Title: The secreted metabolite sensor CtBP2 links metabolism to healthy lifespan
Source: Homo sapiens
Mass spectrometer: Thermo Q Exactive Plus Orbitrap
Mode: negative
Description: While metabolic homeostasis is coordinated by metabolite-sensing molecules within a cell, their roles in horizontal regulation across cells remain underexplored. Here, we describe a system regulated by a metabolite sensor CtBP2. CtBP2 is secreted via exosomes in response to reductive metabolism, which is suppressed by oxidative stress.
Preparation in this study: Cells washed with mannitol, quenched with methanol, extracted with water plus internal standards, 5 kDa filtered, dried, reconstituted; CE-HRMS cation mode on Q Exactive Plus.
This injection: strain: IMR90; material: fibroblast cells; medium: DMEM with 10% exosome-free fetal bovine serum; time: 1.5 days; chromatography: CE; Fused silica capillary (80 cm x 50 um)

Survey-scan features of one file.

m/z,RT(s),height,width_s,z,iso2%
212.023,469,2.8e4,3,-,-
852.091,469,1.8e4,4,1,-
997.982,469,8.8e3,3,-,-
330.049,469,7.8e3,2,-,-
308.978,469,5.5e3,3,-,-
198.023,469,4.9e3,3,-,-
329.046,470,8.8e4,3,1,5
561.123,470,1.8e4,2,-,-
407.023,470,6.3e3,3,-,-
276.558,470,5.8e3,4,2,-
189.034,470,5.1e3,2,-,-
558.064,470,3.2e4,4,1,-
176.936,470,2.6e4,2,-,-
556.001,470,1.8e4,5,-,-
76.970,470,1.7e4,4,-,-
427.023,470,1.2e4,3,-,-
278.528,470,6.4e3,3,-,-
554.123,471,1.3e4,4,1,8
656.041,471,6.8e3,3,1,-
652.099,471,4.8e3,4,1,-
610.799,472,2.7e4,5,1,-
488.877,472,2.7e4,7,-,-
414.845,472,7.0e3,6,-,-
412.882,472,6.8e3,6,-,-
194.946,472,2.2e5,15,-,-
292.923,472,1.2e5,8,-,-
390.900,472,6.2e4,7,-,-
174.947,472,4.5e4,6,-,-
176.936,472,3.3e4,3,-,-
512.822,472,2.1e4,6,-,-
75.561,472,1.8e4,4,-,-
334.879,472,1.6e4,6,-,-
432.856,472,9.3e3,6,-,-
216.928,472,8.2e3,11,-,-
352.890,472,6.0e3,5,-,-
314.905,472,5.4e3,9,-,-
510.859,472,5.3e3,6,-,-
94.980,473,4.8e4,9,-,-
586.853,473,1.6e4,6,-,-
154.947,473,4.8e3,13,-,-
236.902,473,1.2e4,6,-,-
98.974,473,6.7e3,10,-,-
96.971,473,5.1e3,6,-,-
193.100,474,4.4e4,6,1,-
96.960,474,7.9e3,6,-,-
254.913,474,6.2e3,6,-,-
158.925,474,8.3e3,13,-,-
267.530,474,6.3e3,5,-,-
176.936,475,2.9e4,3,-,-
174.947,476,3.7e4,3,-,-
536.068,476,3.3e4,5,1,-
189.051,476,6.5e3,7,-,-
171.041,476,5.9e3,6,-,-
141.017,476,1.3e4,25,-,-
73.029,476,1.2e4,136,-,-
634.045,476,7.3e3,4,1,-
858.979,477,1.7e4,5,1,-
782.983,477,5.4e3,6,-,-
761.001,478,7.4e4,6,1,6
663.024,478,2.4e5,6,1,5
522.041,478,6.9e4,7,1,4
453.020,478,4.2e4,7,1,4
94.980,478,4.1e4,6,-,-
956.956,478,1.2e4,4,-,-
587.029,478,1.0e4,6,1,-
685.006,478,9.2e3,7,-,-
73.671,478,9.0e3,4,-,-
176.038,478,7.0e3,5,-,-
323.028,478,5.7e3,6,-,-
174.947,479,3.3e4,5,-,-
78.960,479,1.0e4,4,-,-
76.970,480,1.2e4,4,-,-
129.092,480,6.4e3,9,-,-
796.531,480,5.2e3,3,-,-
389.290,481,7.8e4,2,1,-
283.264,481,4.3e4,3,1,-
128.035,481,3.7e4,2,-,-
859.067,481,5.1e3,2,-,-
165.040,481,1.3e4,7,-,-
565.066,481,7.8e3,5,-,-
734.082,481,7.4e3,4,-,-
146.063,481,7.0e3,3,-,-
747.541,481,5.4e3,3,-,-
698.553,482,6.5e3,4,-,-
723.091,482,5.8e3,4,-,-
146.041,482,5.7e3,3,-,-
102.056,482,1.3e5,3,-,-
146.028,482,1.1e4,3,-,-
168.028,482,7.5e3,8,-,-
649.565,482,5.5e3,3,-,-
341.999,483,3.7e4,9,-,-
266.004,483,1.3e4,9,-,-
146.063,483,1.2e4,3,-,-
129.038,483,6.2e3,3,-,-
661.145,483,5.7e3,9,-,-
146.029,484,9.4e3,2,-,-
857.188,484,4.9e3,8,-,-
954.752,484,9.0e3,7,-,-
146.028,485,1.9e4,2,-,-
660.643,485,1.5e4,8,-,-
